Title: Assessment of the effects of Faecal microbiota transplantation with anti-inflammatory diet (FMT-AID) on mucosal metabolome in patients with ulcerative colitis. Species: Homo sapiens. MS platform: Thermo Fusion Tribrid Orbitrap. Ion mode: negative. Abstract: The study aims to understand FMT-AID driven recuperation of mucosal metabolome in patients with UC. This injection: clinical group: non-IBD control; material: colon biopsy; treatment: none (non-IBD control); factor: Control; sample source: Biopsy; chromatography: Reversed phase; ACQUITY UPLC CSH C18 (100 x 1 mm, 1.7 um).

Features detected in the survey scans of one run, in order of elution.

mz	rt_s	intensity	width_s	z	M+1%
261.055	260	2.8e4	9	-	-
354.106	260	2.3e4	18	-	-
495.185	260	1.2e4	11	-	-
479.190	260	1.1e4	18	-	-
159.030	260	9.9e3	128	-	-
426.571	260	9.1e3	9	-	-
187.061	260	8.5e3	11	-	-
379.990	260	8.5e3	11	-	-
164.895	260	6.4e3	25	-	-
161.082	262	1.1e5	9	-	-
197.058	262	4.0e4	52	-	-
245.114	262	3.2e4	7	-	-
351.056	262	2.9e4	12	-	-
310.002	262	2.7e4	11	-	-
472.137	262	2.7e4	9	-	-
422.988	262	2.3e4	13	-	-
633.087	262	2.3e4	43	-	-
246.994	262	1.9e4	7	-	-
265.005	262	1.8e4	9	-	-
376.982	262	1.7e4	11	-	-
205.035	262	1.6e4	85	-	-
318.010	262	1.5e4	9	-	-
496.055	262	1.5e4	7	-	-
351.005	262	1.4e4	7	-	-
423.988	262	1.2e4	9	-	-
136.040	262	1.1e4	389	-	-
345.119	262	1.0e4	7	-	-
136.892	262	1.0e4	188	-	-
146.046	262	9.5e3	133	-	-
175.061	262	9.3e3	14	-	-
497.992	262	9.2e3	11	-	-
320.052	262	6.0e3	25	-	-
355.000	263	8.2e4	13	-	-
362.017	263	8.1e4	11	1	11
428.068	263	7.6e4	9	-	-
300.047	263	6.1e4	11	1	12
593.147	263	5.5e4	7	-	-
312.003	263	3.6e4	13	-	-
431.076	263	3.0e4	7	-	-
398.101	263	2.9e4	7	-	-
138.987	263	2.9e4	100	-	-
542.061	263	2.6e4	7	-	-
430.005	263	2.6e4	13	-	-
238.913	263	2.5e4	36	-	-
249.049	263	2.4e4	11	-	-
205.072	263	2.3e4	346	-	-
404.982	263	2.1e4	11	-	-
263.997	263	2.0e4	7	-	-
213.125	263	1.8e4	22	-	-
368.034	263	1.8e4	11	-	-
445.120	263	1.8e4	7	-	-
313.998	263	1.6e4	11	-	-
536.212	263	1.4e4	9	-	-
278.052	263	1.3e4	7	-	-
220.007	263	1.3e4	7	-	-
147.045	263	1.3e4	7	-	-
306.999	263	1.2e4	7	-	-
353.021	263	1.2e4	9	-	-
481.091	263	1.2e4	7	-	-
376.086	263	1.2e4	57	-	-
360.956	263	1.1e4	7	-	-
184.993	263	9.7e3	93	-	-
413.104	263	9.5e3	7	-	-
112.988	263	8.2e3	30	-	-
151.026	263	7.2e3	14	-	-
284.066	263	6.6e3	7	-	-
435.126	265	2.5e4	11	-	-
358.977	265	1.7e4	11	-	-
399.151	265	1.4e4	7	-	-
173.045	265	9.0e3	13	-	-
103.920	265	7.3e3	9	-	-
190.018	265	6.2e3	11	-	-
300.182	267	6.8e4	7	-	-
296.100	267	4.2e4	12	-	-
639.119	267	3.5e4	7	-	-
368.169	267	2.7e4	7	-	-
437.583	267	1.8e4	7	-	-
235.073	267	1.1e4	7	-	-
154.051	267	1.1e4	385	-	-
472.970	267	1.1e4	9	-	-
249.098	267	9.5e3	23	-	-
667.093	269	7.2e4	126	-	-
395.007	269	5.8e4	7	-	-
422.161	269	5.3e4	7	-	-
90.994	269	3.8e4	23	-	-
123.009	269	3.6e4	378	-	-
217.119	269	3.3e4	14	-	-
244.130	269	1.6e4	18	-	-
460.108	269	1.0e4	55	-	-
168.030	269	8.0e3	108	-	-
111.045	269	7.8e3	53	-	-
150.980	269	7.6e3	93	-	-
422.026	271	1.1e5	7	-	-
418.013	271	3.6e4	7	-	-
366.131	271	3.3e4	7	-	-
365.147	271	2.1e4	7	-	-
689.074	271	1.3e4	131	-	-
173.539	271	1.2e4	37	-	-
629.074	271	1.2e4	139	-	-
72.344	271	6.9e3	28	-	-
298.070	272	5.6e4	64	-	-
673.080	272	3.6e4	43	1	23
204.942	272	2.5e4	137	-	-
148.939	272	6.6e3	52	-	-
180.912	272	6.3e3	21	-	-
239.903	274	1.1e5	204	-	-
287.089	274	1.1e5	9	-	-
294.085	274	4.5e4	9	-	-
246.098	274	4.1e4	9	-	-
91.001	274	3.7e4	9	-	-
304.079	274	2.6e4	5	-	-
241.083	274	2.5e4	9	-	-
277.060	274	2.5e4	7	-	-
365.884	274	2.0e4	176	-	-
128.959	274	1.9e4	314	-	-
309.113	274	1.6e4	44	-	-
311.135	274	1.4e4	9	-	-
291.884	274	1.3e4	158	-	-
232.945	274	1.1e4	201	-	-
237.930	274	9.9e3	181	-	-
272.967	274	9.9e3	114	-	-
238.997	274	9.0e3	124	-	-
188.093	274	8.4e3	9	-	-
219.078	274	7.6e3	7	-	-
144.103	274	7.3e3	7	-	-
254.982	274	6.6e3	11	-	-
325.901	274	6.5e3	41	-	-
219.087	276	5.0e4	9	-	-
264.091	276	1.7e4	7	-	-
301.152	276	1.5e4	11	-	-
284.991	276	1.4e4	181	-	-
104.021	276	1.4e4	101	-	-
212.998	276	1.3e4	87	-	-
241.892	276	1.0e4	39	-	-
388.173	276	9.9e3	11	-	-
195.989	276	8.6e3	48	-	-
160.070	276	8.2e3	48	-	-
127.015	278	4.1e4	408	-	-
423.002	278	2.8e4	52	-	-
226.918	278	2.7e4	197	-	-
371.901	278	2.6e4	194	-	-
196.986	278	2.4e4	215	-	-
670.317	278	1.8e4	7	-	-
242.104	278	1.3e4	14	-	-
440.288	278	1.3e4	9	-	-
197.902	278	1.2e4	123	-	-
403.879	278	9.8e3	46	-	-
641.103	278	9.7e3	16	-	-
173.118	278	8.9e3	66	-	-
414.273	278	8.3e3	7	-	-
285.909	279	1.1e5	185	-	-
299.063	279	3.6e4	9	-	-
146.923	279	3.0e4	12	-	-
326.125	279	3.0e4	11	-	-
293.114	279	2.4e4	9	-	-
275.880	279	1.8e4	194	-	-
233.947	279	1.2e4	162	-	-
352.854	279	1.2e4	137	-	-
423.236	279	1.1e4	9	-	-
116.931	279	1.0e4	48	-	-
127.004	279	6.7e3	20	-	-
610.060	279	6.5e3	32	-	-
595.142	281	9.2e4	9	1	20
215.093	281	5.6e4	36	-	-
201.124	281	4.0e4	12	-	-
447.192	281	3.8e4	7	-	-
611.137	281	3.1e4	14	1	26
225.897	281	2.6e4	176	-	-
236.930	281	2.3e4	194	-	-
307.891	281	2.0e4	55	-	-
676.093	281	1.0e4	64	-	-
194.990	281	9.0e3	52	-	-
331.163	281	6.6e3	9	-	-
208.932	281	6.4e3	25	-	-
311.834	281	5.7e3	11	-	-
225.088	283	6.8e4	9	-	-
164.947	283	4.6e4	204	-	-
303.914	283	3.8e4	188	-	-
164.957	283	3.5e4	217	-	-
376.067	283	2.3e4	52	-	-
186.077	283	1.3e4	243	-	-
448.184	283	1.3e4	7	-	-
168.991	283	9.3e3	45	-	-
258.146	283	7.9e3	9	-	-
300.902	283	7.6e3	14	-	-
267.074	285	7.2e4	9	-	-
449.588	285	2.0e4	14	2	36
304.526	285	1.9e4	119	-	-
255.096	285	1.7e4	11	-	-
247.119	285	1.1e4	28	-	-
514.893	285	9.4e3	12	-	-
314.136	285	9.1e3	11	-	-
336.891	285	6.5e3	14	-	-
263.104	287	1.9e4	7	-	-
640.103	287	1.7e4	18	-	-
191.075	287	1.5e4	7	-	-
113.061	287	8.4e3	158	-	-
125.035	287	7.2e3	71	-	-
143.935	287	7.2e3	53	-	-
346.094	288	9.1e4	9	-	-
279.135	288	2.3e4	7	-	-
526.208	288	1.5e4	7	-	-
231.135	288	1.1e4	23	-	-
283.913	288	7.1e3	39	-	-
172.061	288	6.9e3	34	-	-
403.145	290	1.0e5	7	1	20
221.093	290	9.4e4	9	-	-
342.106	290	5.9e4	7	-	-
549.088	290	4.7e4	55	-	-
531.315	290	2.8e4	9	-	-
334.141	290	2.1e4	7	-	-
444.247	290	2.0e4	7	-	-
344.071	290	1.9e4	7	-	-
471.132	290	1.7e4	7	-	-
596.127	290	1.6e4	20	-	-
574.121	290	1.1e4	21	-	-
205.933	290	1.0e4	89	-	-
418.129	292	1.2e5	9	-	-
368.169	292	2.9e4	7	-	-
300.182	292	2.8e4	7	-	-
217.072	292	2.5e4	9	-	-
454.231	292	2.0e4	9	-	-
156.067	292	1.9e4	378	-	-
440.111	292	1.3e4	9	-	-
245.103	292	8.0e3	27	-	-
121.944	292	6.0e3	12	-	-
259.130	294	5.3e4	11	-	-
420.145	294	5.0e4	11	-	-
404.016	294	4.3e4	7	-	-
387.025	294	4.0e4	7	-	-
400.003	294	1.9e4	7	-	-
100.004	294	8.2e3	68	-	-
155.071	294	7.9e3	66	-	-
352.104	295	1.2e5	9	1	15
286.091	295	8.6e4	9	-	-
245.114	295	2.9e4	9	-	-
438.075	295	2.8e4	46	2	40
277.120	295	2.7e4	9	-	-
289.091	295	2.1e4	7	-	-
88.040	295	1.9e4	12	-	-
318.029	295	1.9e4	9	-	-
354.079	295	1.6e4	7	-	-
446.072	295	1.3e4	94	-	-
227.104	295	1.2e4	7	-	-
112.987	295	1.0e4	18	-	-
222.950	295	8.3e3	44	-	-
161.026	295	6.1e3	18	-	-
203.092	297	4.1e4	7	-	-
457.586	297	1.6e4	32	-	-
348.062	297	1.4e4	7	-	-
219.078	297	1.1e4	7	-	-
550.091	297	9.7e3	52	-	-
175.061	297	8.7e3	30	-	-
156.030	297	8.5e3	93	-	-
190.946	297	6.6e3	28	-	-
237.062	297	5.9e3	30	-	-
153.056	297	5.9e3	16	-	-
352.059	299	4.8e4	11	-	-
91.013	299	4.7e4	34	-	-
91.001	299	2.3e4	9	-	-
89.034	299	1.7e4	34	-	-
359.157	299	1.4e4	11	-	-
919.306	299	1.3e4	14	-	-
414.029	299	1.0e4	7	-	-
420.046	299	1.0e4	7	-	-
237.908	299	8.4e3	53	-	-
388.119	301	6.0e4	9	-	-
335.891	301	5.6e4	201	-	-
308.118	301	4.9e4	7	-	-
91.013	301	3.6e4	12	-	-
335.127	301	3.4e4	9	-	-
146.923	301	3.3e4	16	-	-
244.130	301	1.9e4	12	-	-
387.225	301	1.9e4	7	-	-
142.925	301	1.1e4	133	-	-
152.996	301	8.4e3	20	-	-
224.999	301	6.9e3	53	-	-
132.868	301	6.3e3	27	-	-
390.874	301	6.3e3	23	-	-
254.991	301	5.9e3	23	-	-
257.914	303	2.8e4	192	-	-
275.919	303	1.5e4	131	-	-
332.147	303	1.0e4	7	-	-
291.865	303	8.2e3	57	-	-
452.923	303	8.0e3	11	-	-
211.001	303	7.7e3	9	-	-
650.052	303	7.7e3	57	-	-
264.013	303	7.6e3	57	-	-
186.904	303	6.9e3	18	-	-
168.030	303	6.6e3	32	-	-
112.989	303	6.1e3	11	-	-
353.896	304	2.6e4	167	-	-
154.975	304	2.2e4	83	-	-
186.929	304	2.1e4	80	-	-
410.047	304	1.2e4	144	-	-
227.894	304	8.6e3	165	-	-
232.935	304	7.5e3	16	-	-
318.113	306	3.6e4	7	-	-
146.923	306	3.3e4	14	-	-
184.916	306	3.2e4	254	-	-
727.400	306	2.2e4	9	-	-
118.933	306	1.3e4	341	-	-
300.902	306	9.1e3	23	-	-
421.884	306	8.9e3	48	-	-
514.894	306	8.9e3	23	-	-
197.082	306	8.7e3	25	-	-
215.922	306	7.4e3	41	-	-
150.026	306	6.7e3	34	-	-
189.077	308	1.1e5	9	-	-
588.110	308	4.7e4	50	1	25
91.014	308	3.8e4	9	-	-
498.268	308	1.6e4	7	-	-
89.034	308	1.4e4	27	-	-
385.874	308	8.9e3	48	-	-
274.141	308	8.7e3	7	-	-
316.888	308	8.7e3	16	-	-
146.046	308	8.4e3	53	-	-
180.912	308	7.3e3	14	-	-
488.171	310	3.5e4	27	1	30
288.157	310	3.3e4	14	-	-
483.219	310	3.1e4	9	-	-
583.360	310	1.6e4	7	-	-
392.158	310	9.1e3	11	-	-
73.029	310	8.9e3	94	-	-
208.935	310	8.9e3	84	-	-
139.004	310	8.7e3	96	-	-
443.866	310	8.0e3	25	-	-
336.891	310	7.0e3	12	-	-
306.052	310	7.0e3	46	-	-
649.082	310	6.8e3	32	-	-
357.873	310	5.5e3	12	-	-
251.104	311	1.1e5	11	1	12
176.039	311	5.7e4	9	-	-
332.125	311	3.2e4	7	-	-
278.115	311	2.0e4	9	-	-
319.091	311	1.6e4	7	-	-
583.274	311	1.4e4	9	-	-
243.099	311	1.2e4	7	-	-
612.121	311	8.0e3	28	-	-
174.961	311	7.9e3	68	-	-
159.979	311	6.0e3	16	-	-
174.931	311	5.0e3	16	-	-
91.013	313	2.8e4	7	-	-
183.066	313	1.9e4	14	-	-
286.908	313	7.8e3	48	-	-
382.101	315	8.7e4	11	1	16
364.153	315	5.7e4	9	-	-
202.033	315	3.4e4	9	-	-
482.216	315	3.1e4	7	-	-
247.014	315	2.9e4	7	-	-
261.978	315	1.9e4	9	-	-
373.173	315	1.6e4	9	-	-
335.136	315	1.4e4	11	-	-
199.978	315	1.2e4	7	-	-
461.594	315	7.3e3	27	-	-
142.953	315	6.7e3	25	-	-
324.529	315	6.3e3	12	-	-
479.124	317	5.0e4	9	-	-
316.152	317	1.7e4	16	-	-
253.031	317	1.5e4	7	-	-
304.061	317	1.4e4	7	-	-
71.050	317	1.2e4	9	-	-
437.849	317	8.6e3	50	-	-
121.944	317	6.8e3	30	-	-
114.056	317	6.8e3	28	-	-
139.015	317	6.1e3	14	-	-
254.982	317	5.6e3	9	-	-
144.066	319	5.7e4	339	-	-
285.073	319	1.5e4	9	-	-
345.178	319	1.4e4	14	-	-
167.032	320	6.8e4	7	-	-
221.093	320	6.1e4	11	-	-
213.038	320	4.1e4	9	-	-
420.145	320	3.4e4	9	-	-
346.162	320	3.0e4	11	-	-
235.020	320	2.8e4	7	-	-
229.003	320	2.3e4	12	-	-
101.061	320	2.2e4	9	-	-
83.050	320	2.2e4	9	-	-
180.030	320	1.8e4	346	-	-
324.037	320	7.9e3	66	-	-
165.019	320	7.7e3	18	-	-
251.114	322	6.7e4	9	-	-
146.923	322	3.1e4	16	-	-
326.047	322	2.0e4	7	-	-
668.096	322	1.7e4	98	-	-
143.071	322	1.7e4	213	-	-
217.108	322	1.3e4	20	-	-
95.025	322	8.8e3	117	-	-
628.070	324	5.2e4	132	-	-
401.028	324	5.0e4	7	-	-
394.011	324	4.7e4	7	-	-
429.155	324	4.6e4	7	-	-
90.994	324	4.1e4	36	-	-
348.005	324	3.3e4	9	-	-
469.016	324	2.5e4	7	-	-
407.045	324	2.4e4	7	-	-
261.041	324	2.0e4	7	-	-
443.993	324	1.9e4	7	-	-
351.013	324	1.8e4	7	-	-
